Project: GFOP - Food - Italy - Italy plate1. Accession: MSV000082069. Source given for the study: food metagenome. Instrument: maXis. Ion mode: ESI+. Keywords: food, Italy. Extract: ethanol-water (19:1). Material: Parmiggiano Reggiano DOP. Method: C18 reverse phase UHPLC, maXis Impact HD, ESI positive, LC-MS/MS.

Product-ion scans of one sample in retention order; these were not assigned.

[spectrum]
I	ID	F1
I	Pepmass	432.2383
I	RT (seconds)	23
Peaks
86.0961 5
153.0199 4
170.0469 5
171.0298 5
188.0589 18
189.0423 9
206.0673 29
207.0557 10
224.0790 49
301.1420 22
302.1305 8
317.0996 8
319.1530 100
320.1554 18
321.1552 5
337.1625 47
338.1691 9

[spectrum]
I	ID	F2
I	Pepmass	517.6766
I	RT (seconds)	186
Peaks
70.0650 6
102.0550 4
133.0588 14
197.1250 5
213.0869 25
230.1121 100
231.1143 11
240.0957 26
250.0784 14
268.0913 66
269.0929 11
338.0735 7
366.0692 17
369.1385 12
397.1349 81
398.1370 16
467.1119 6
482.2267 11
495.1144 16
510.2182 22

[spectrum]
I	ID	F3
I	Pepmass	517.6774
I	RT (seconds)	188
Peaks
70.0663 7
111.0544 5
133.0598 14
139.0480 9
213.0850 28
222.0881 6
230.1119 100
231.1150 10
240.0941 30
250.0794 18
268.0912 70
269.0930 13
338.0706 5
366.0706 16
369.1410 12
379.1197 5
397.1346 73
398.1369 15
482.2219 13
495.1060 9
510.2215 15
511.2191 5

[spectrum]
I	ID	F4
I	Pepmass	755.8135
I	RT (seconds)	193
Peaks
355.1235 16
579.8097 19
580.3101 16
628.3205 20
631.3853 18
640.3185 26
640.8206 17
642.8310 25
643.3358 16
648.8291 37
649.3281 28
657.8363 87
658.3389 56
658.8380 24
689.3078 34
689.8093 29
697.8162 16
698.3167 16
706.8248 100
707.3270 70
707.8298 31
755.8101 60

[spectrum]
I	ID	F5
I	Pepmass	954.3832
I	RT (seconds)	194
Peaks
230.1116 81
329.1803 44
330.1857 9
397.1353 17
415.1454 25
500.2351 15
510.2181 43
511.2223 10
513.1228 29
528.2296 33
598.2117 12
609.2874 100
610.2917 36
626.2072 46
627.2091 12
627.2980 32
628.2979 9
697.2806 10
725.2776 66
726.2797 23
856.4009 10
954.3810 24

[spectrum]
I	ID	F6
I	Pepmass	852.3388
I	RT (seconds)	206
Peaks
365.1083 8
614.3223 8
631.3862 9
662.8291 30
663.3286 22
663.8250 10
705.3746 27
705.8732 26
711.8148 26
712.3145 20
712.8145 11
754.3599 50
754.8612 36
755.3652 16
760.8049 20
761.3091 13
803.3503 100
803.8520 68
804.3524 35
804.8519 9
831.5064 9
852.3397 54

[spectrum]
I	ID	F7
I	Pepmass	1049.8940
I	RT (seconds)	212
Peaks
261.1538 12
298.1397 15
383.2302 15
396.1141 11
411.2190 14
530.3363 9
631.3896 13
831.5131 14
853.9429 13
902.9270 29
903.4281 27
903.9360 10
951.9194 58
952.4231 62
952.9270 25
953.4273 15
960.5559 10
1000.9064 73
1001.4035 67
1001.9099 47
1002.4026 12
1049.8936 100

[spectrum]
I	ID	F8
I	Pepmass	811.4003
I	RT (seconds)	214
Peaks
126.0536 24
138.0533 12
144.0639 8
167.0319 21
186.0746 26
197.0440 14
204.0849 49
205.0889 6
215.0523 5
215.1381 17
256.0817 13
274.0905 100
275.0930 13
276.0951 5
292.1017 30
308.1962 7
495.1796 9
638.3490 5
650.3878 7
733.4230 6
751.4362 35
752.4387 12

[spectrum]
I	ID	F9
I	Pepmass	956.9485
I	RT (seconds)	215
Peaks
126.0518 5
144.0629 4
167.0312 9
179.0313 4
186.0710 4
197.0438 8
204.0855 17
215.0523 4
215.1364 5
256.0797 8
274.0906 100
275.0935 14
292.1023 36
293.1003 5
751.4395 10

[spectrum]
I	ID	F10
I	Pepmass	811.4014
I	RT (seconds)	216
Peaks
121.0277 8
126.0534 29
138.0532 14
144.0628 12
167.0327 18
168.0636 7
183.1480 9
186.0747 30
197.0419 15
204.0849 46
211.1423 8
215.1378 16
256.0785 10
274.0898 100
275.0928 15
292.1011 30
366.1388 8
495.1825 7
638.3528 8
650.3859 9
751.4338 30
752.4356 11

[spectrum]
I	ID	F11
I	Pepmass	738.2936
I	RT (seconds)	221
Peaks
86.0958 46
147.1111 10
185.1629 100
186.1669 17
213.1249 16
213.1584 49
261.1534 18
266.1489 22
411.2210 10
416.2560 10
631.3873 20
640.3234 11
640.8168 12
672.6440 13
672.9728 13
673.3107 10
689.3061 12
705.2980 17
705.6302 14
705.9691 17
736.3511 10
738.2944 11

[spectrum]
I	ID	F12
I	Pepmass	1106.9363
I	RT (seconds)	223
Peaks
185.1641 14
213.1579 24
261.1532 13
411.2224 15
496.3083 8
524.3053 13
631.3825 7
632.3891 8
910.4775 8
959.4711 24
959.9801 14
960.9627 7
1008.4595 41
1008.9628 43
1009.4597 25
1009.9705 7
1057.4510 42
1057.9471 47
1058.4514 31
1058.9443 11
1059.4480 9
1106.9349 100

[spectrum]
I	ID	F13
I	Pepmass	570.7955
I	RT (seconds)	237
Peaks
110.0711 20
120.0794 23
136.0744 100
155.0801 20
183.1486 12
217.1312 76
235.1432 35
245.1270 31
252.1331 12
263.1407 10
270.1180 62
317.6698 17
318.1684 9
337.2206 26
338.2234 9
365.2165 10
377.2279 12
439.7228 11
474.2804 11
480.2583 14
502.2780 18
537.2783 20

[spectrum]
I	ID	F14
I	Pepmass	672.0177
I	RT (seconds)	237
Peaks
116.0683 5
126.0534 10
138.0534 4
144.0627 5
167.0318 8
186.0751 10
196.0595 5
197.0406 4
204.0852 18
211.1416 5
213.1221 100
214.1256 11
256.0800 5
274.0894 28
292.1014 9
312.1910 4
638.3519 4

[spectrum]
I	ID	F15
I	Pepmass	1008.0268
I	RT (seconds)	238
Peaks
186.0749 5
204.0853 10
213.1221 100
214.1256 11
274.0907 14
292.1006 7
312.1898 5

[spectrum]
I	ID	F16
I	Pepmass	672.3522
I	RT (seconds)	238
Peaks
70.0643 4
116.0693 7
121.0267 7
126.0547 12
138.0542 6
144.0642 6
167.0323 9
168.0637 6
186.0751 11
196.0573 4
197.0422 9
204.0863 14
211.1414 4
213.1219 100
214.1259 14
232.0804 5
256.0815 5
274.0912 38
292.1014 9
409.2462 5
638.3533 5

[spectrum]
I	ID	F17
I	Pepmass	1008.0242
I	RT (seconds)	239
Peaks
186.0743 6
204.0848 10
213.1220 100
214.1249 12
274.0911 15
292.1013 7
312.1907 5
366.1374 4

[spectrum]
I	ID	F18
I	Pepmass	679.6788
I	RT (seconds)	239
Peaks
72.0777 5
116.0685 8
121.0267 5
126.0517 11
138.0540 18
144.0633 8
167.0291 6
168.0616 8
184.0599 4
186.0727 15
197.0439 13
204.0840 15
211.1408 7
213.1229 100
214.1248 14
215.0521 5
274.0903 28
275.0967 8
292.1038 21
314.0854 7
622.0372 5
634.3566 5

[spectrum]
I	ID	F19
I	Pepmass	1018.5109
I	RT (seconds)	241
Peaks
126.0535 4
186.0745 12
204.0851 20
213.1216 100
214.1249 12
274.0885 12
292.1019 5
312.1906 4
366.1383 12
495.1783 5
690.9031 4
791.9353 6
792.4385 7
872.9623 10
873.4661 11
873.9689 7
1018.4998 5

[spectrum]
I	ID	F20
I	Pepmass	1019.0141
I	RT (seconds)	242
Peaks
126.0543 6
186.0749 20
204.0872 12
205.0901 5
211.1407 5
213.1220 100
214.1216 9
274.0920 24
292.1006 11
312.1909 6
366.1358 15
657.2284 5
791.9395 15
792.4416 9
872.9671 14
873.4709 11
873.9644 6
1019.0200 6

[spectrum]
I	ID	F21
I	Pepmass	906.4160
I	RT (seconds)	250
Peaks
126.0540 8
144.0665 6
167.0329 7
179.0323 6
186.0718 11
197.0493 9
200.1019 9
204.0840 16
214.0711 7
217.1324 9
256.0789 11
274.0903 100
275.0961 11
292.1010 38
293.1084 6
629.3165 9
634.3340 19
635.3332 9
728.3916 6
878.4636 7
879.4595 9
885.4573 14

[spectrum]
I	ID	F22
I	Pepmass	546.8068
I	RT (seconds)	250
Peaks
120.0788 38
129.1007 12
143.1160 29
147.1111 14
171.1107 24
199.1055 31
204.1339 38
217.1322 100
218.1358 18
227.1002 80
229.1523 20
245.1283 30
326.1729 54
338.6860 21
340.1650 13
351.2005 54
374.1690 20
445.2458 13
450.2676 15
460.7477 25
461.2460 19
473.2370 18

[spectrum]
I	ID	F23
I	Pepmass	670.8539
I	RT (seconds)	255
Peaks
110.0713 9
136.0743 16
155.0784 8
173.1273 68
174.1327 9
201.1229 100
202.1252 10
217.1310 23
235.1424 15
245.1280 13
255.1684 9
270.1179 37
300.1885 47
337.2215 18
365.2190 12
439.7293 12
502.2765 17
521.2591 13
521.7624 12
537.2762 10
634.3320 65
635.3328 19

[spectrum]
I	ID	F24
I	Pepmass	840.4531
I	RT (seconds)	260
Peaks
136.0738 29
147.0769 10
185.1634 28
213.1574 35
217.1315 19
227.1008 7
233.1255 5
244.1274 100
245.1294 24
261.1187 7
337.2238 6
376.2234 9
388.1869 6
408.1895 5
502.2762 5
652.3443 13
652.8461 13
733.8748 12
734.3732 11
734.8813 6
816.4368 6
840.4495 13

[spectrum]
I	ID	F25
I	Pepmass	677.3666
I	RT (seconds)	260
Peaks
116.0690 15
120.0797 28
141.0982 7
169.0950 34
213.1229 39
217.1324 100
218.1389 7
219.1448 18
220.1537 7
245.1279 81
246.1307 9
247.1429 43
263.1356 25
288.1681 8
316.1640 18
318.1793 18
360.1917 71
361.1924 13
415.2328 10
431.2296 33
432.2318 8
562.3007 8

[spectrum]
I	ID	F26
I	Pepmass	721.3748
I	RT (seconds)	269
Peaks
121.0266 12
126.0528 13
138.0541 8
144.0659 7
150.0518 5
167.0309 14
169.1319 5
186.0741 12
197.0464 9
204.0843 17
211.1417 7
214.0692 10
238.0704 5
256.0772 6
263.1374 40
264.1419 12
274.0920 40
275.0929 7
292.0992 11
360.1899 100
361.1943 37
373.1768 6

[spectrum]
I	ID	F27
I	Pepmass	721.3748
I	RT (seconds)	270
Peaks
121.0268 13
126.0547 6
138.0528 10
144.0667 7
167.0332 9
183.1483 7
186.0726 13
197.0442 13
204.0871 15
214.0714 5
215.0546 8
263.1371 48
264.1414 8
274.0912 48
275.0988 5
292.1016 11
296.1962 5
360.1909 100
361.1937 23
362.1952 6
373.1745 8
638.3441 6

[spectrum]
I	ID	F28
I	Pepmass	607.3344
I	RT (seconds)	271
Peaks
70.0658 9
133.0604 7
136.0744 21
155.0793 17
183.1472 15
185.1637 20
213.0854 14
213.1585 15
217.1324 13
230.1122 100
231.1147 11
240.1701 6
245.1285 12
252.1337 14
261.1218 8
337.2216 32
338.2281 6
365.2182 18
366.2182 6
399.2029 9
408.1873 4
594.3251 5

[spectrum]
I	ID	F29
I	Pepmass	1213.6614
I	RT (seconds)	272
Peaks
213.1535 4
230.1137 7
337.2200 12
365.2172 31
376.2198 5
399.1925 4
440.2480 6
473.2709 5
577.2935 5
594.3246 100
595.3250 23
596.3259 5
609.3398 13
610.3362 6
774.4181 5
838.4474 30
839.4497 16
984.5577 19
985.5567 7
1001.5128 7
1002.5142 5
1213.6650 58

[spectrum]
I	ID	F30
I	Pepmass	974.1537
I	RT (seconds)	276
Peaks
126.0532 5
167.0323 12
186.0748 9
197.0429 12
204.0854 16
215.0541 5
245.1116 76
246.1159 10
256.0796 9
274.0908 100
275.0941 11
292.1016 33
342.1807 8
355.1596 5
455.2654 10
472.2916 7
495.1828 6
583.3245 33
584.3244 12
751.4336 6
827.4306 23
828.4332 11

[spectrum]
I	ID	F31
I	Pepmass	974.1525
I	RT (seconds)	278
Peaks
126.0534 6
167.0325 13
179.0320 5
186.0737 9
197.0430 11
204.0851 17
215.0534 7
245.1117 86
246.1146 8
256.0801 9
274.0906 100
275.0941 13
292.1000 33
342.1797 10
355.1600 5
373.1713 5
455.2627 12
495.1776 6
583.3242 36
584.3253 9
827.4313 22
828.4334 11

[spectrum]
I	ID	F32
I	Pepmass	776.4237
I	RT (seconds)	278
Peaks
129.1017 7
197.1282 14
230.1122 22
245.1127 100
246.1149 15
296.1944 23
298.1743 11
331.1644 16
342.1784 8
355.1628 9
395.2705 7
427.2756 8
455.2663 18
496.3125 9
556.3279 7
583.3234 35
584.3237 18
608.3341 8
626.3484 14
707.4077 12
725.4178 24
726.4178 8

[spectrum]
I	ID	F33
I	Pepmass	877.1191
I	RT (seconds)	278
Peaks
126.0537 15
144.0639 6
167.0319 9
186.0750 16
197.0426 8
204.0853 28
245.1115 100
246.1138 13
274.0905 59
275.0938 6
292.1015 16
342.1792 13
427.2700 7
455.2664 14
472.2890 9
495.1794 7
555.3275 6
583.3219 41
584.3274 13
751.4329 8
827.4335 21
828.4359 10

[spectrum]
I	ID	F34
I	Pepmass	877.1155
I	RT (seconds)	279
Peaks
126.0529 14
167.0315 8
168.0627 7
186.0735 16
197.0435 10
204.0842 28
245.1110 100
246.1123 17
274.0890 47
292.1002 24
342.1768 13
366.1381 8
455.2645 22
456.2671 6
472.2880 9
555.3249 6
583.3223 32
584.3249 15
751.4306 9
752.4332 6
827.4273 18
828.4275 9

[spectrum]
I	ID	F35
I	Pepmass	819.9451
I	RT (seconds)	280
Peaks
136.0750 9
147.0740 16
155.0766 5
183.1503 5
185.1629 8
212.1012 6
213.1579 5
227.1015 6
230.1109 8
244.1265 100
245.1286 23
299.1367 7
337.2232 11
365.2171 9
609.3324 7
655.3363 6
736.3918 5
758.4196 5

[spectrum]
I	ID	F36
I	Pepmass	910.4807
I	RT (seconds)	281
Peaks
136.0708 9
229.1505 34
230.1105 11
230.1494 6
245.1108 6
258.1190 21
326.2027 100
327.1293 9
327.2058 28
328.2162 10
340.1567 16
421.1836 41
422.1838 14
426.1983 5
453.2432 6
520.2468 6
556.2485 7
584.2444 20
585.2460 7
655.3152 7
683.3032 25
684.3154 6

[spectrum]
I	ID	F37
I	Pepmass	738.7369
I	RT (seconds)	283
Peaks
86.0954 8
120.0745 5
136.0723 15
185.1616 20
187.1052 10
195.1081 5
198.1208 6
213.1546 18
217.1285 9
226.1130 13
229.1500 46
230.1079 7
230.1522 7
244.1232 6
245.1211 5
326.2025 100
327.2042 19
340.1551 19
341.1656 7
453.2338 8
686.8598 5
700.3511 6

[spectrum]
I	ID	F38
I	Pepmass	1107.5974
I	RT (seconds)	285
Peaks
213.1544 5
229.1491 11
326.2028 100
327.2065 18
453.2409 4
944.4965 5
945.0039 5
1107.5974 10

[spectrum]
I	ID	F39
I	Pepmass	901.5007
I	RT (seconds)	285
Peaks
187.1031 12
213.0815 8
226.1151 9
230.1096 100
231.1122 14
468.2404 6
901.5061 6

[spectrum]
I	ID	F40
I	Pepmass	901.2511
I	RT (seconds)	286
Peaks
70.0649 5
129.1002 5
187.1051 13
213.0833 9
226.1147 13
230.1099 100
231.1116 9
468.2428 5
901.2517 6

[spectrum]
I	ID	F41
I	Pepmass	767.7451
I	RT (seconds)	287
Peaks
70.0642 4
86.0944 5
120.0786 4
129.1002 10
136.0719 9
187.1053 6
197.1249 8
199.1409 7
201.1189 7
213.0821 5
217.1299 8
226.1145 10
229.1499 6
230.1099 36
245.1226 9
326.2021 12
342.1735 5
360.1869 5
376.2191 13
473.2702 100
474.2737 18
572.3387 6

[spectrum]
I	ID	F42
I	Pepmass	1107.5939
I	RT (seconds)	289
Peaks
136.0724 6
213.1551 5
226.1162 4
229.1505 22
230.1096 17
245.1243 6
296.1953 8
326.2032 100
327.2048 21
340.1572 9
342.1780 6
453.2385 4
537.2934 5
638.3428 7
850.1218 6
850.4555 8
850.7883 7
851.1227 4
933.5259 4
944.9996 6
945.5045 4
1107.5885 6

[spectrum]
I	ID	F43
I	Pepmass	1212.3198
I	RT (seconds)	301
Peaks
136.0742 6
245.1110 100
246.1142 13
296.1974 5
342.1802 7
355.1594 5
373.1686 6
455.2635 14
456.2637 5
472.2888 7
555.3274 6
583.3220 49
584.3231 16
638.3490 6
827.4267 25
828.4323 10
887.9615 6
1032.6064 10

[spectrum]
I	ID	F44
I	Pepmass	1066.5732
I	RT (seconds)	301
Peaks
136.0738 8
169.1316 5
197.1257 6
245.1114 100
246.1137 11
296.1967 6
308.1943 6
340.1587 7
342.1791 11
355.1616 5
455.2624 14
472.2886 7
537.2978 6
555.3300 5
583.3223 41
584.3229 15
638.3489 14
639.3506 6
728.3897 7
827.4276 16
828.4311 10
1032.6071 9

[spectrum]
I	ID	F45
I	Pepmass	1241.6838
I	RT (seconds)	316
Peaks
441.3049 79
649.3207 73
649.8218 50
722.8544 41
730.9503 75
731.4531 59
734.3732 62
734.8737 54
779.3952 40
807.9081 60
808.4071 62
864.4490 84
864.9512 74
865.4502 49
920.9910 64
921.4932 62
1131.0718 80
1131.5739 100
1132.0765 65
1151.6934 83
1152.6967 54
1241.6810 99

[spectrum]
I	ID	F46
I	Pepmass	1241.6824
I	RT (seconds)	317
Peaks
245.1135 68
441.3053 100
475.2200 53
583.3237 77
649.3187 70
649.8218 49
730.9513 93
731.4513 58
734.3725 68
734.8729 50
807.9048 55
808.4086 51
864.4489 84
864.9488 81
865.4539 53
920.9890 55
921.4945 50
1131.0736 64
1131.5769 83
1151.6921 95
1152.6921 58
1241.6770 58

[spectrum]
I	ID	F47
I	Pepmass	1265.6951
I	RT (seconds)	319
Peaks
245.1111 100
246.1150 12
296.1939 7
300.1901 9
340.1595 11
342.1798 8
373.1708 7
409.2442 8
453.2444 8
455.2643 16
583.3224 55
584.3256 16
638.3489 19
639.3499 7
682.3929 7
827.4289 43
828.4311 22
933.5379 8
968.5267 8
1032.6071 23
1033.6116 10
1071.5806 7

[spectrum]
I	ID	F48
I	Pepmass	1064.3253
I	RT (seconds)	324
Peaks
86.0952 33
120.0791 68
136.0734 66
197.1282 40
217.1317 29
226.1164 34
227.1005 54
296.1945 28
300.1888 28
326.1674 50
340.1599 46
342.1816 32
453.2458 43
455.2603 30
475.2189 68
583.3235 100
584.3251 29
638.3539 36
933.5352 32
1032.6113 70
1033.6023 30
1057.5455 30

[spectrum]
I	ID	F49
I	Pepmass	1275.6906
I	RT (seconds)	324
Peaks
227.1009 28
296.1948 11
326.1686 25
340.1606 13
342.1806 8
409.2431 11
455.2616 15
475.2208 100
476.2238 23
583.3223 62
584.3265 25
638.3498 30
639.3524 10
682.3893 8
868.4669 10
871.4718 12
933.5386 9
1032.6101 26
1033.6090 13
1057.5376 34
1058.5405 21
1059.5481 10

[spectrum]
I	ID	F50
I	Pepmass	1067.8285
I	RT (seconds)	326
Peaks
120.0782 45
136.0729 40
197.1275 34
201.1214 40
226.1173 34
227.1009 54
296.1945 38
300.1892 83
326.1689 60
340.1604 78
453.2443 63
455.2626 39
463.2549 37
583.3228 100
638.3503 64
639.3528 33
908.4819 36
933.5389 46
968.0201 42
968.5251 47
1032.6100 97
1033.6090 57

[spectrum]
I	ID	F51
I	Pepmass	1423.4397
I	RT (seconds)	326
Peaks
227.1012 25
300.1892 24
326.1695 44
340.1599 23
409.2413 24
455.2645 28
463.2526 25
514.2322 25
583.3228 100
584.3251 29
613.3010 26
638.3486 68
639.3519 25
707.3759 33
718.3440 68
719.3457 26
1032.6050 70
1033.6127 40
1071.5868 23
1300.6613 59
1301.6600 49
1302.6611 23

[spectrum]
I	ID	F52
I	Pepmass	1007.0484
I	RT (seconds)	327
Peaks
199.1060 21
201.1214 35
226.1164 22
227.1012 66
249.1250 24
300.1895 55
326.1693 47
340.1599 50
342.1797 25
365.2164 20
453.2441 34
455.2632 35
463.2541 21
475.2212 100
476.2231 22
583.3233 89
584.3261 34
638.3497 33
809.4142 20
933.5406 27
968.0205 20
968.5245 20

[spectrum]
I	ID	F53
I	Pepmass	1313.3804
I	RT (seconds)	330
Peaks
136.0735 18
169.1323 18
227.1014 41
326.1702 43
340.1611 28
409.2427 19
453.2437 18
455.2656 25
457.2642 47
475.2203 100
476.2254 30
583.3230 91
584.3246 40
620.3406 22
638.3478 37
924.5085 18
984.5576 18
1032.6024 26
1033.6024 19
1057.5398 52
1058.5308 20
1151.6945 19

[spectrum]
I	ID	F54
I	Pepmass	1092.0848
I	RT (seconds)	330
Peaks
136.0723 45
197.1254 25
212.1019 24
226.1169 31
227.0995 59
296.1948 25
326.1683 48
340.1585 31
342.1766 29
410.1636 49
428.1758 44
475.2212 100
523.2488 82
524.2520 26
541.2612 76
583.3210 75
584.3190 30
638.3477 41
640.3285 88
641.3301 34
803.3923 26
1057.5388 34

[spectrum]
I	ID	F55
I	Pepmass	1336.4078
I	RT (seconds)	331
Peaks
227.0998 27
231.1686 9
300.1901 11
326.1691 29
340.1584 11
342.1799 10
409.2422 10
453.2406 8
455.2635 14
457.2645 100
458.2659 20
475.2198 11
583.3221 60
584.3250 23
585.3256 12
638.3492 26
968.0312 8
1032.6075 29
1033.6132 18
1039.5782 32
1040.5851 22
1071.5830 10

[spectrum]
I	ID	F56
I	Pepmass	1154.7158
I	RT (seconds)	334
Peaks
120.0788 90
136.0734 100
169.1322 61
197.1260 44
211.1420 45
217.1312 91
226.1539 88
231.1676 98
245.1262 68
258.1068 52
292.1268 52
340.1310 51
346.1753 46
421.1717 48
441.3079 74
714.3810 84
730.9543 60
731.4519 63
875.4121 70
1094.6696 52
1151.6969 81
1152.6970 53

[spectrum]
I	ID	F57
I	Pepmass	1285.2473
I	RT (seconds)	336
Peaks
120.0790 57
136.0742 68
169.1313 53
183.1464 50
197.1270 44
211.1424 56
217.1317 85
226.1525 85
231.1686 69
245.1270 55
421.1688 49
441.3056 76
673.3353 48
714.3817 70
730.9521 100
731.4541 70
875.4141 67
1094.6768 56
1151.6923 95
1152.6990 61
1200.5801 74
1201.5826 56

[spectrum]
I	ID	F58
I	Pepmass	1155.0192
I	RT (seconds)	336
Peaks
120.0790 71
136.0739 81
169.1323 53
197.1268 48
216.0963 41
217.1316 100
226.1529 78
231.1688 76
245.1261 61
292.1288 43
328.1665 39
346.1743 40
395.2256 38
441.3066 54
526.2679 50
714.3801 63
715.3857 36
730.9507 52
731.4540 53
875.4088 58
1094.6721 39
1151.6919 73

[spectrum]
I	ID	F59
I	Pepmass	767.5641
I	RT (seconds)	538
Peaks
184.0710 37
395.2771 100
396.2807 23

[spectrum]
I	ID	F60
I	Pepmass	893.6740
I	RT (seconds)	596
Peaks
148.9945 6
215.1223 5
305.9784 9
451.3386 47
452.3448 11
465.3191 100
466.3228 36

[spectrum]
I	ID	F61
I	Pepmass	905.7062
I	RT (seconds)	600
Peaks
451.3387 39
452.3421 12
477.3543 100
478.3585 29
479.3601 4

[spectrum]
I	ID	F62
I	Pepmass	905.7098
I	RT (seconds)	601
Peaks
451.3388 51
452.3442 11
477.3545 100
478.3571 29
479.3611 5

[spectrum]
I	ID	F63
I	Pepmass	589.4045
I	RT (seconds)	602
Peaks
99.0772 7
162.9045 5
271.1955 10
272.1926 5
319.2249 26
320.2289 9
451.3401 21
501.3536 17
587.5487 28
589.4074 100
